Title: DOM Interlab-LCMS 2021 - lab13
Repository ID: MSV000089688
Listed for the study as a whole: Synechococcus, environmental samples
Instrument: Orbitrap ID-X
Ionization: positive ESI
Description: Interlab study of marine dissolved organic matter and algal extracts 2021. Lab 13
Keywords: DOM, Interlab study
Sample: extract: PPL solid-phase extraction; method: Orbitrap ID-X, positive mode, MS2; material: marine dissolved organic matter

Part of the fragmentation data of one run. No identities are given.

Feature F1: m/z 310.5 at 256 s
310.5 <999>; 310.5 <276>; 250.4 <158>; 88.1 <144>; 192.3 <108>; 160.2 <58>
310.4 <55>; 132.2 <53>; 310.5 <50>; 268.4 <49>; 190.3 <47>; 208.3 <41>
232.4 <36>; 149.2 <33>; 252.4 <32>; 161.3 <31>; 135.2 <18>

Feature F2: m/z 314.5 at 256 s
103.1 <999>; 89.1 <606>; 297.4 <491>; 314.5 <329>; 133.2 <305>; 87.1 <272>
149.2 <258>; 131.2 <200>; 251.4 <194>; 314.5 <155>; 240.4 <152>; 175.3 <131>
177.3 <122>; 254.4 <95>; 147.2 <86>; 279.4 <73>; 226.4 <72>; 105.1 <40>

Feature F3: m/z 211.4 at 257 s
211.4 <999>; 95.2 <172>; 138.2 <170>; 81.2 <164>; 135.2 <114>; 101.1 <114>
107.2 <102>; 121.2 <101>; 141.2 <90>; 93.2 <87>; 129.2 <69>; 109.2 <65>
124.2 <56>; 115.2 <56>; 79.1 <52>; 177.3 <51>; 69.1 <49>; 99.1 <31>
87.1 <29>; 113.2 <24>; 115.1 <22>; 129.1 <17>

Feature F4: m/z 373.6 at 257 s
373.6 <999>; 227.4 <173>; 129.2 <160>; 271.4 <147>; 339.4 <109>; 373.7 <94>
84.2 <94>; 314.5 <93>; 357.5 <74>; 86.2 <71>; 373.5 <66>; 373.5 <64>
321.4 <60>; 311.4 <50>; 173.5 <48>; 358.5 <45>; 185.3 <42>; 81.1 <31>
123.2 <23>; 339.4 <16>; 321.4 <15>

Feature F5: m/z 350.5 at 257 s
350.5 <999>; 350.5 <173>; 350.6 <151>; 333.5 <126>; 332.5 <90>; 350.5 <68>
319.4 <64>; 301.4 <46>; 291.4 <39>; 309.5 <32>; 273.4 <32>; 318.5 <30>
333.4 <29>; 305.4 <29>; 305.5 <25>; 190.3 <24>; 350.4 <14>; 85.1 <12>
69.1 <12>

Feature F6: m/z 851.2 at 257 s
173.5 <999>; 187.3 <446>; 173.5 <430>; 142.2 <191>; 138.2 <136>; 126.2 <133>
228.3 <122>; 278.0 <117>; 602.7 <116>; 255.2 <112>; 160.2 <110>; 198.1 <108>
190.3 <103>; 201.8 <101>; 139.6 <101>; 182.1 <96>; 171.3 <92>; 136.7 <90>
117.0 <86>; 122.1 <86>; 123.4 <85>; 136.1 <82>

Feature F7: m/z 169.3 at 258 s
127.2 <999>; 169.3 <870>; 109.2 <399>; 81.2 <356>; 151.2 <297>; 99.1 <281>
141.2 <266>; 123.2 <227>; 71.1 <197>; 85.1 <162>; 95.1 <85>; 79.1 <73>
83.1 <73>; 55.1 <70>; 95.2 <65>; 67.1 <61>; 169.2 <46>; 111.2 <45>
98.1 <42>; 123.2 <21>; 81.1 <20>; 109.1 <20>

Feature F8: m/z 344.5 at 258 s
344.5 <999>; 344.5 <603>; 89.1 <468>; 327.5 <350>; 133.2 <265>; 309.4 <207>
344.5 <183>; 327.4 <173>; 344.6 <169>; 309.4 <139>; 344.5 <122>; 291.4 <101>
263.4 <100>; 173.5 <97>; 281.4 <97>; 344.6 <95>

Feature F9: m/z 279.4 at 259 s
279.4 <999>; 279.4 <746>; 147.2 <405>; 219.3 <380>; 219.3 <334>; 111.2 <305>
261.4 <304>; 279.4 <261>; 221.3 <209>; 149.2 <194>; 191.3 <165>; 261.3 <127>
163.2 <83>; 247.4 <73>; 69.1 <72>; 233.4 <70>; 279.5 <68>; 219.3 <66>
193.2 <64>; 149.2 <63>; 229.3 <60>; 151.2 <35>

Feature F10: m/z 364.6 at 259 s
364.6 <999>; 364.5 <327>; 364.5 <129>; 347.5 <65>; 347.5 <55>; 169.2 <47>
333.4 <40>; 333.5 <36>; 173.5 <36>; 305.4 <30>; 323.4 <29>; 319.4 <28>
124.2 <28>; 315.4 <24>; 346.5 <23>; 287.4 <21>; 305.5 <21>

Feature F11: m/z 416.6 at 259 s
381.5 <999>; 363.5 <639>; 399.5 <615>; 335.4 <524>; 416.6 <493>; 416.6 <460>
317.4 <359>; 363.5 <318>; 381.5 <307>; 289.4 <305>; 173.5 <294>; 416.6 <290>
353.5 <257>; 381.5 <251>; 321.4 <235>; 345.4 <208>; 382.5 <208>; 353.4 <133>
399.5 <119>; 127.2 <112>; 335.4 <112>; 363.4 <98>

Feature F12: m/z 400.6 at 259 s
239.4 <999>; 367.5 <607>; 367.5 <413>; 339.4 <290>; 321.4 <276>; 349.4 <265>
385.5 <255>; 349.5 <252>; 133.2 <235>; 89.1 <192>; 293.4 <190>; 321.5 <186>
173.5 <184>; 83.1 <157>; 261.3 <134>; 303.4 <126>; 289.4 <125>; 331.4 <115>
335.4 <87>; 353.4 <75>; 85.1 <74>

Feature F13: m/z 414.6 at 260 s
169.2 <999>; 155.2 <369>; 187.2 <276>; 379.5 <208>; 379.5 <198>; 173.2 <189>
99.1 <162>; 397.5 <137>; 361.5 <136>; 111.2 <127>; 351.5 <108>; 361.5 <102>
414.5 <101>; 333.4 <98>; 397.5 <94>; 141.2 <89>; 127.2 <89>; 414.6 <77>
170.2 <72>; 205.3 <72>; 333.5 <71>; 113.1 <47>

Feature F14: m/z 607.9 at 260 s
447.7 <999>; 589.9 <621>; 350.5 <407>; 173.5 <380>; 279.4 <344>; 590.9 <320>
196.3 <318>; 448.7 <299>; 169.3 <93>; 84.1 <84>; 179.2 <70>; 607.9 <66>
307.4 <62>; 351.5 <60>; 222.3 <57>; 138.2 <56>; 170.2 <56>; 557.7 <51>
219.3 <50>; 84.4 <49>; 141.2 <48>; 576.8 <48>

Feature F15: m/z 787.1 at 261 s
173.5 <999>; 173.5 <201>; 662.7 <141>; 291.7 <138>; 697.2 <134>; 204.3 <133>
518.8 <131>; 110.2 <131>; 427.5 <127>; 226.3 <123>; 327.5 <120>; 126.2 <116>
338.4 <114>; 548.5 <113>; 168.2 <113>; 313.3 <109>; 195.3 <103>; 143.1 <99>
161.2 <95>; 128.6 <93>; 169.2 <91>; 129.4 <87>

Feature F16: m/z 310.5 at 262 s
310.5 <999>; 88.1 <324>; 250.4 <160>; 252.4 <122>; 192.3 <110>; 165.3 <102>
310.5 <90>; 149.2 <76>; 208.3 <72>; 191.3 <57>; 132.2 <44>; 190.3 <43>
160.2 <34>; 268.4 <32>; 232.4 <29>; 223.4 <28>; 157.2 <12>

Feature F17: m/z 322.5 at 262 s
138.2 <999>; 322.5 <990>; 322.6 <631>; 322.5 <382>; 144.2 <241>; 126.2 <240>
186.3 <222>; 168.2 <209>; 322.4 <121>; 290.4 <119>; 206.3 <96>; 305.5 <95>
305.4 <81>; 84.1 <75>; 322.5 <65>; 98.2 <54>; 109.1 <39>; 127.2 <24>
81.1 <22>; 69.1 <20>

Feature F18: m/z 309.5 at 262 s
88.1 <999>; 309.5 <619>; 250.4 <534>; 252.4 <402>; 309.5 <342>; 192.3 <312>
165.3 <269>; 149.2 <246>; 208.3 <221>; 59.1 <192>; 291.4 <188>; 191.3 <165>
160.2 <133>; 190.3 <131>; 132.2 <125>; 292.4 <124>; 157.2 <60>

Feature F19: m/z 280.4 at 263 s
188.2 <999>; 280.4 <722>; 220.3 <363>; 136.2 <288>; 206.3 <160>; 280.5 <146>
113.1 <115>; 248.3 <105>; 280.4 <103>; 160.2 <49>; 148.2 <38>; 248.3 <32>
147.2 <30>; 262.4 <28>; 178.2 <24>; 145.2 <23>; 280.4 <20>

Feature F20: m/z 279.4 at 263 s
147.2 <999>; 188.2 <955>; 279.4 <453>; 279.4 <397>; 220.3 <332>; 136.2 <290>
206.3 <172>; 219.3 <156>; 279.4 <140>; 248.3 <119>; 149.2 <108>; 261.4 <106>
113.1 <89>; 247.4 <69>; 262.4 <53>; 229.3 <45>; 247.4 <45>; 201.2 <41>
160.2 <39>; 233.4 <35>; 279.5 <33>

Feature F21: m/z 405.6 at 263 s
405.6 <999>; 286.4 <777>; 154.2 <145>; 405.6 <128>; 405.5 <105>; 126.2 <80>
287.4 <74>; 256.3 <73>; 173.5 <73>; 238.3 <72>; 196.3 <52>; 100.2 <42>
146.2 <42>; 388.5 <41>; 387.5 <40>; 405.6 <39>; 353.4 <31>; 69.1 <20>
154.2 <19>; 149.2 <19>; 140.2 <18>; 137.2 <18>

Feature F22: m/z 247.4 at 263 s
247.4 <999>; 229.4 <292>; 247.4 <208>; 201.3 <170>; 247.4 <51>; 187.3 <37>
206.3 <35>; 188.3 <35>; 229.3 <33>; 247.3 <30>; 191.3 <24>; 203.4 <23>
186.3 <19>; 219.3 <18>; 174.3 <17>; 203.3 <16>; 115.2 <16>; 146.9 <13>
146.8 <13>; 55.1 <12>; 160.2 <11>; 64.0 <8>

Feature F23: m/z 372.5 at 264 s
195.3 <999>; 337.5 <410>; 372.6 <357>; 337.4 <347>; 372.5 <290>; 319.4 <289>
89.1 <279>; 355.5 <240>; 355.5 <227>; 372.6 <221>; 291.4 <205>; 309.4 <199>
133.2 <177>; 87.1 <163>; 291.4 <159>; 129.2 <159>; 319.4 <105>; 85.1 <78>

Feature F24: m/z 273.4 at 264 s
255.4 <999>; 273.4 <950>; 240.4 <733>; 226.3 <549>; 273.4 <167>; 273.5 <148>
273.2 <134>; 227.3 <122>; 239.3 <105>; 225.3 <80>; 255.4 <68>; 157.2 <54>
111.2 <48>; 211.3 <46>; 255.4 <42>; 95.2 <40>; 198.3 <39>; 109.2 <39>
139.2 <26>; 273.3 <22>; 169.2 <22>; 146.8 <21>

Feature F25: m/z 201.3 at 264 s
81.2 <999>; 201.3 <211>; 123.2 <118>; 151.2 <111>; 95.2 <100>; 132.1 <82>
57.1 <80>; 109.2 <70>; 99.2 <68>; 127.2 <63>; 79.1 <61>; 183.3 <58>
201.3 <50>; 67.1 <40>; 173.5 <38>; 150.1 <38>; 137.2 <36>; 141.2 <36>
160.1 <23>; 81.1 <22>; 119.2 <20>

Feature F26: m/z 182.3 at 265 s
182.3 <999>; 182.3 <350>; 85.1 <201>; 164.2 <139>; 164.3 <111>; 114.1 <92>
173.5 <88>; 136.2 <82>; 173.5 <60>; 150.2 <56>; 182.3 <54>; 98.2 <52>
108.2 <48>; 81.2 <47>; 140.1 <46>; 140.2 <45>; 95.2 <44>; 140.2 <44>
164.2 <35>; 151.9 <23>; 99.1 <21>; 117.1 <21>

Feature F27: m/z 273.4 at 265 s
273.4 <999>; 255.4 <918>; 240.4 <736>; 273.4 <482>; 226.3 <478>; 173.5 <252>
273.5 <238>; 255.4 <234>; 273.2 <150>; 157.2 <143>; 227.3 <126>; 273.4 <75>
70.1 <69>; 225.3 <65>; 81.2 <63>; 239.3 <57>; 111.2 <51>; 107.2 <51>
214.2 <50>; 127.2 <32>; 177.2 <32>

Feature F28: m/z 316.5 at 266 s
102.2 <999>; 316.5 <657>; 123.2 <233>; 81.2 <73>; 62.1 <54>; 115.2 <49>
128.2 <43>; 84.2 <32>; 103.2 <29>; 184.4 <20>

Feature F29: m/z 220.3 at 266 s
220.3 <999>; 220.4 <907>; 220.4 <776>; 220.3 <219>; 202.3 <191>; 192.3 <171>
202.3 <145>; 185.2 <141>; 159.2 <124>; 220.3 <115>; 175.2 <104>; 164.2 <61>
174.3 <57>; 177.3 <57>; 173.5 <53>; 188.3 <49>; 174.2 <44>; 160.2 <41>
160.3 <40>; 202.3 <40>; 157.2 <29>; 138.1 <25>

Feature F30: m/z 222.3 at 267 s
114.1 <999>; 132.1 <664>; 93.2 <620>; 160.1 <573>; 192.3 <513>; 165.2 <369>
142.1 <353>; 164.3 <341>; 121.2 <289>; 91.1 <236>; 79.1 <224>; 174.3 <172>
129.2 <159>; 173.5 <156>; 58.1 <149>; 105.2 <148>; 155.1 <132>; 206.3 <124>
73.0 <108>; 156.1 <108>; 183.2 <99>; 164.2 <87>

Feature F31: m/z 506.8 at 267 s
327.5 <999>; 89.1 <613>; 133.2 <548>; 506.7 <253>; 328.5 <253>; 506.7 <246>
489.6 <174>; 488.7 <136>; 177.3 <120>; 489.7 <105>; 506.8 <88>; 453.6 <76>
435.6 <58>; 471.6 <56>; 111.2 <52>; 457.6 <52>; 125.2 <50>; 146.9 <50>
221.4 <48>; 134.2 <47>; 447.6 <47>; 490.7 <47>

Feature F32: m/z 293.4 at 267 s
293.4 <999>; 261.4 <412>; 130.2 <238>; 275.4 <145>; 293.5 <140>; 136.2 <111>
120.2 <109>; 293.4 <95>; 243.4 <83>; 231.4 <68>; 177.3 <65>; 233.4 <62>
70.1 <57>; 188.3 <56>; 276.4 <55>; 247.4 <49>; 147.2 <15>

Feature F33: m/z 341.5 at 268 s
341.5 <999>; 282.4 <144>; 341.6 <137>; 324.4 <103>; 307.4 <90>; 325.4 <83>
261.4 <55>; 324.5 <53>; 341.5 <50>; 323.5 <49>; 296.4 <46>; 250.4 <40>
296.4 <40>; 341.6 <40>; 323.4 <40>; 278.4 <40>; 325.4 <40>

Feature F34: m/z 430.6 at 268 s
395.5 <999>; 377.5 <623>; 170.3 <562>; 413.6 <507>; 395.5 <480>; 430.6 <454>
430.6 <364>; 349.5 <337>; 331.4 <324>; 367.5 <315>; 349.4 <311>; 430.6 <279>
367.5 <269>; 173.5 <229>; 377.5 <228>; 359.5 <212>; 413.5 <206>; 335.4 <142>
331.4 <98>; 127.2 <92>

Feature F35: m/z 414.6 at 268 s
169.2 <999>; 187.2 <278>; 379.5 <235>; 379.5 <219>; 99.1 <182>; 397.5 <168>
361.5 <163>; 155.2 <142>; 111.2 <134>; 397.5 <119>; 414.6 <108>; 361.5 <106>
127.2 <105>; 173.2 <104>; 333.4 <103>; 351.5 <100>; 333.5 <100>; 173.5 <95>
414.5 <94>; 145.2 <93>; 315.4 <83>; 170.2 <68>

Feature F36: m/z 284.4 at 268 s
284.5 <999>; 266.4 <932>; 284.4 <558>; 284.4 <403>; 284.6 <361>; 192.3 <280>
238.3 <245>; 284.4 <199>; 284.5 <191>; 60.1 <186>; 107.2 <168>; 266.4 <131>
151.2 <129>; 210.4 <114>; 220.3 <106>; 266.4 <97>; 146.8 <43>; 103.1 <43>

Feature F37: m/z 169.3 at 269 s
109.2 <999>; 111.2 <619>; 151.2 <332>; 169.2 <312>; 123.2 <262>; 81.2 <199>
169.3 <177>; 83.1 <70>; 79.1 <65>; 137.2 <51>; 141.2 <51>; 107.2 <50>
95.2 <47>; 95.1 <46>; 91.1 <40>; 81.1 <40>; 67.1 <40>; 127.2 <35>
55.1 <35>; 105.2 <33>; 109.1 <33>; 99.1 <33>

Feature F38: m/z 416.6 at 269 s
381.5 <999>; 363.5 <628>; 399.5 <621>; 416.6 <589>; 335.4 <509>; 353.5 <345>
381.5 <324>; 363.5 <302>; 416.6 <280>; 317.4 <275>; 253.4 <252>; 416.6 <245>
289.4 <235>; 345.4 <230>; 321.4 <202>; 303.4 <187>; 381.5 <166>; 335.4 <133>
399.5 <128>; 353.4 <113>; 416.7 <110>; 103.1 <103>

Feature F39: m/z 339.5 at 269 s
339.5 <999>; 339.5 <437>; 307.4 <327>; 321.5 <222>; 322.4 <172>; 176.3 <169>
136.2 <166>; 289.4 <152>; 339.6 <103>; 262.4 <97>; 173.5 <96>; 339.5 <93>
279.4 <92>; 275.4 <71>; 261.4 <71>; 276.4 <69>

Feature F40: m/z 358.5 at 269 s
358.6 <999>; 323.4 <515>; 195.3 <478>; 341.5 <443>; 358.6 <370>; 358.5 <307>
358.5 <293>; 358.5 <288>; 305.4 <279>; 295.4 <236>; 126.1 <218>; 277.4 <169>
173.5 <168>; 87.1 <155>; 259.4 <154>; 133.2 <145>; 235.3 <140>; 341.4 <108>
323.4 <84>

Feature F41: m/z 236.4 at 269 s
236.4 <999>; 91.1 <770>; 236.4 <516>; 236.4 <455>; 101.2 <428>; 144.2 <145>
236.3 <129>; 148.2 <127>; 195.3 <126>; 176.3 <70>; 59.1 <65>; 204.3 <64>
204.3 <61>; 138.2 <60>; 218.3 <60>; 218.3 <56>; 146.8 <20>; 177.2 <19>
146.9 <19>; 146.9 <16>; 146.8 <15>

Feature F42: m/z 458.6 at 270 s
263.3 <999>; 423.5 <724>; 196.3 <505>; 405.5 <450>; 152.2 <415>; 440.6 <409>
441.6 <366>; 202.3 <345>; 377.5 <337>; 179.2 <301>; 458.6 <261>; 423.5 <253>
262.4 <249>; 423.6 <221>; 359.5 <220>; 424.6 <209>; 405.6 <201>; 458.7 <196>
377.5 <135>; 155.2 <126>; 373.5 <104>; 127.2 <103>

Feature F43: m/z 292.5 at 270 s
292.4 <999>; 292.5 <651>; 130.2 <159>; 261.4 <152>; 292.4 <109>; 275.4 <105>
136.2 <77>; 206.3 <76>; 292.5 <75>; 251.3 <52>; 251.4 <47>; 274.4 <46>
228.3 <40>; 232.4 <39>; 70.1 <38>; 275.4 <36>; 243.4 <36>; 127.2 <17>

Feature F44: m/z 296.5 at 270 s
296.4 <999>; 250.4 <284>; 296.5 <197>; 165.3 <187>; 149.2 <182>; 208.3 <143>
238.3 <128>; 192.3 <117>; 191.3 <113>; 296.5 <111>; 74.1 <82>; 105.2 <55>
178.3 <55>; 132.2 <55>; 223.4 <45>; 190.3 <43>; 254.4 <41>

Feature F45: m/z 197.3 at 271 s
197.3 <999>; 197.3 <694>; 179.2 <162>; 197.4 <153>; 137.2 <101>; 137.2 <100>
173.5 <95>; 123.2 <92>; 179.3 <85>; 81.2 <75>; 95.2 <74>; 151.2 <73>
109.2 <67>; 114.1 <66>; 179.2 <63>; 197.3 <58>; 79.1 <53>; 179.3 <52>
165.3 <52>; 73.0 <26>; 92.0 <23>; 55.1 <21>

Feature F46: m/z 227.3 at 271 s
227.4 <999>; 167.2 <319>; 84.2 <172>; 85.2 <122>; 209.3 <97>; 181.3 <91>
107.2 <90>; 93.2 <87>; 123.2 <86>; 149.2 <72>; 121.2 <71>; 227.3 <70>
195.3 <70>; 107.2 <66>; 209.4 <62>; 135.2 <59>; 55.1 <45>; 69.1 <32>
164.1 <29>; 115.2 <27>; 126.1 <23>

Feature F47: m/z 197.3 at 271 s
197.3 <999>; 197.3 <559>; 197.4 <248>; 123.2 <168>; 179.2 <158>; 151.2 <133>
137.2 <128>; 179.3 <125>; 95.2 <115>; 137.2 <109>; 114.1 <102>; 109.2 <96>
197.3 <89>; 197.3 <83>; 119.2 <79>; 95.1 <74>; 179.2 <73>; 91.1 <71>
179.3 <68>; 73.0 <57>; 55.1 <51>; 123.2 <42>

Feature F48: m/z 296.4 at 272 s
296.4 <999>; 250.4 <279>; 296.5 <175>; 149.2 <146>; 165.3 <141>; 296.5 <118>
208.3 <114>; 238.3 <99>; 192.3 <96>; 191.3 <83>; 74.1 <74>; 132.2 <52>
254.4 <47>; 160.2 <45>; 178.3 <43>; 105.2 <42>; 190.3 <40>; 139.2 <8>

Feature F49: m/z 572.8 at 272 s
572.9 <999>; 342.5 <799>; 173.5 <480>; 198.3 <370>; 84.2 <231>; 537.7 <165>
519.7 <140>; 572.8 <133>; 538.7 <133>; 99.1 <108>; 173.5 <97>; 188.3 <97>
555.7 <94>; 572.8 <92>; 111.2 <80>; 501.6 <79>; 519.6 <78>; 204.3 <74>
483.6 <72>; 151.5 <70>; 124.2 <67>; 188.3 <66>

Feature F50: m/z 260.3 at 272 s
260.3 <999>; 200.2 <835>; 260.4 <737>; 95.2 <386>; 111.2 <313>; 152.2 <136>
102.2 <113>; 201.3 <92>; 109.2 <89>; 260.4 <88>; 59.1 <74>; 136.2 <64>
135.2 <58>; 94.1 <51>; 196.3 <46>; 159.2 <42>; 225.4 <37>; 260.5 <37>
96.2 <34>; 232.3 <33>; 154.2 <20>

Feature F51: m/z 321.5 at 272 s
321.5 <999>; 271.4 <422>; 303.4 <271>; 321.5 <196>; 277.4 <89>; 243.4 <61>
289.4 <59>; 201.3 <55>; 321.4 <50>; 321.5 <49>; 229.3 <38>; 178.3 <37>
276.4 <37>; 304.4 <35>; 245.4 <31>; 272.4 <29>; 69.1 <10>

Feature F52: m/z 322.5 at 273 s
322.5 <999>; 322.5 <764>; 322.6 <149>; 322.4 <63>; 291.4 <55>; 305.4 <54>
305.5 <50>; 272.4 <49>; 304.5 <47>; 230.4 <44>; 276.4 <37>; 291.4 <36>
304.4 <30>; 263.4 <28>; 276.4 <27>; 281.4 <23>; 288.3 <19>

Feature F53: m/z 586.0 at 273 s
102.2 <999>; 173.5 <788>; 202.3 <431>; 173.5 <356>; 86.2 <270>; 126.2 <252>
256.4 <192>; 285.5 <175>; 129.2 <166>; 84.2 <163>; 138.2 <158>; 203.3 <157>
533.7 <139>; 123.2 <139>; 534.7 <129>; 189.2 <128>; 116.2 <127>; 204.3 <126>
102.1 <124>; 233.4 <120>; 186.8 <118>; 386.7 <113>

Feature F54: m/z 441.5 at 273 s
441.5 <999>; 283.4 <383>; 285.4 <214>; 313.4 <71>; 284.4 <41>; 299.4 <34>
271.4 <28>; 226.3 <27>; 223.3 <27>; 314.5 <26>; 258.4 <26>; 286.4 <25>
253.4 <22>; 267.4 <19>; 297.4 <18>; 241.4 <17>; 251.4 <17>; 426.5 <8>

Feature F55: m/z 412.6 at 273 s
412.6 <999>; 377.5 <696>; 395.5 <669>; 412.6 <614>; 197.2 <517>; 331.4 <490>
359.5 <446>; 173.5 <347>; 349.5 <335>; 394.5 <305>; 396.5 <294>; 378.5 <282>
412.5 <276>; 103.1 <268>; 377.5 <266>; 169.2 <265>; 313.4 <261>; 412.6 <252>
377.5 <245>; 350.5 <196>; 127.2 <176>; 331.4 <138>

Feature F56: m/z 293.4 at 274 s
293.4 <999>; 130.2 <389>; 275.4 <334>; 293.5 <197>; 136.2 <155>; 102.2 <138>
193.3 <127>; 202.3 <112>; 261.4 <81>; 70.1 <77>; 123.2 <76>; 276.4 <72>
293.4 <66>; 293.5 <59>; 243.4 <51>; 247.4 <50>; 145.2 <48>; 191.2 <30>
193.8 <22>; 147.2 <18>

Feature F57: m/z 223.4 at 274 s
59.1 <999>; 114.1 <617>; 89.1 <409>; 142.1 <290>; 223.4 <203>; 223.3 <150>
103.2 <140>; 160.1 <130>; 132.1 <89>; 223.4 <76>; 223.4 <73>; 165.3 <71>
147.2 <63>; 57.0 <53>; 223.4 <53>; 93.2 <52>; 223.3 <50>; 57.1 <50>
163.2 <48>; 205.3 <48>; 98.1 <48>; 121.2 <47>

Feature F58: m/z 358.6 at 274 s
358.6 <999>; 228.4 <324>; 114.2 <303>; 245.4 <203>; 358.6 <196>; 227.4 <134>
323.4 <127>; 358.5 <127>; 341.6 <110>; 341.5 <77>; 277.4 <67>; 209.4 <65>
132.2 <60>; 340.6 <59>; 173.5 <56>; 96.2 <50>; 323.4 <19>

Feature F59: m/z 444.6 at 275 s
409.5 <999>; 409.6 <803>; 391.5 <598>; 427.5 <559>; 363.5 <528>; 381.5 <505>
391.5 <498>; 444.6 <479>; 129.2 <423>; 444.6 <377>; 173.5 <352>; 373.5 <345>
345.4 <315>; 363.5 <291>; 111.2 <291>; 147.2 <274>; 377.5 <166>; 373.5 <163>
427.8 <157>; 331.4 <148>; 127.2 <136>; 285.4 <121>

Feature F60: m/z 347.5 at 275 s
347.5 <999>; 315.4 <544>; 347.5 <179>; 347.5 <113>; 283.4 <108>; 287.4 <80>
255.4 <72>; 316.5 <70>; 313.4 <62>; 285.4 <43>; 86.2 <42>; 329.5 <41>
228.3 <38>; 289.4 <37>; 307.4 <35>; 329.4 <35>; 127.2 <27>; 146.9 <18>
115.2 <17>; 85.1 <17>

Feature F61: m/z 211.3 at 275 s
151.2 <999>; 107.2 <397>; 153.2 <335>; 95.1 <279>; 81.1 <74>; 211.3 <39>
211.4 <38>; 173.5 <37>; 165.3 <33>; 95.2 <33>; 81.2 <33>; 211.3 <31>
105.2 <30>; 211.4 <28>; 109.2 <26>; 129.1 <22>; 115.1 <22>; 147.2 <21>
133.2 <20>

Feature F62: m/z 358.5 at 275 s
358.6 <999>; 228.4 <277>; 114.2 <254>; 358.6 <236>; 245.4 <216>; 341.6 <128>
227.4 <119>; 358.5 <95>; 323.4 <92>; 340.6 <72>; 341.5 <63>; 358.6 <62>
209.4 <57>; 147.2 <49>; 277.4 <47>; 132.2 <46>; 358.7 <17>; 341.4 <17>

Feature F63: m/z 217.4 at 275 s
86.2 <999>; 146.3 <893>; 217.3 <560>; 175.3 <494>; 189.3 <221>; 157.3 <136>
177.1 <122>; 95.2 <119>; 81.2 <116>; 217.3 <100>; 158.2 <81>; 157.2 <79>
115.1 <77>; 135.2 <70>; 123.2 <70>; 200.3 <63>; 121.2 <62>; 217.4 <61>
181.3 <61>; 85.1 <30>; 200.2 <28>; 97.1 <27>
